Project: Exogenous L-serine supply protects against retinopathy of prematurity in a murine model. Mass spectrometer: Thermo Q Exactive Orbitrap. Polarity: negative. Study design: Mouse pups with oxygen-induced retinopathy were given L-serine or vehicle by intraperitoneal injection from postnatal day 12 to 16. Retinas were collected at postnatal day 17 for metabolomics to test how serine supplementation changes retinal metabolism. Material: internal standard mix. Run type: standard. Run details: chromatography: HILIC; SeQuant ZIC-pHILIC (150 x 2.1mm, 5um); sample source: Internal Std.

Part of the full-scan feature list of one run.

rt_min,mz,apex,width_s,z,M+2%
6.70,272.8819,6.3e3,7,-,-
6.73,117.9273,1.3e4,142,-,-
6.73,294.8870,1.1e4,8,-,-
6.75,109.0506,1.5e4,19,-,-
6.75,175.0974,9.8e3,63,-,-
6.75,162.0406,8.7e3,19,-,-
6.75,164.0338,8.6e3,11,-,-
6.75,183.0297,7.6e3,15,-,-
6.75,191.1063,6.5e3,24,-,-
6.75,78.3622,5.8e3,12,-,-
6.77,107.0554,1.8e4,23,-,-
6.77,183.0102,1.1e4,53,-,-
6.77,156.0301,7.3e3,16,-,-
6.77,297.2423,5.4e3,11,-,-
6.79,513.1636,1.9e4,34,-,-
6.79,121.0280,1.5e4,28,-,-
6.79,216.9205,1.3e4,103,-,-
6.79,153.0654,1.2e4,145,-,-
6.79,78.3934,1.1e4,16,-,-
6.79,309.1518,1.0e4,24,-,-
6.79,119.0390,8.9e3,218,-,-
6.79,227.0345,8.5e3,13,-,-
6.79,111.0379,8.0e3,8,-,-
6.79,332.8829,8.0e3,9,-,-
6.79,76.9810,7.7e3,96,-,-
6.79,221.1030,7.7e3,20,-,-
6.79,279.6988,6.5e3,31,-,-
6.79,201.0962,6.0e3,16,-,-
6.81,69.9246,9.1e3,8,-,-
6.81,228.0989,8.1e3,19,-,-
6.81,105.0319,7.1e3,24,-,-
6.81,116.9999,6.8e3,11,-,-
6.81,215.1275,6.7e3,16,-,-
6.84,256.0941,1.0e4,42,-,-
6.84,205.1081,1.0e4,77,-,-
6.84,96.0442,8.4e3,36,-,-
6.84,72.9919,6.5e3,13,-,-
6.86,129.0178,3.2e4,17,-,-
6.88,192.9018,7.1e3,35,-,-
6.90,256.9599,2.2e4,106,-,-
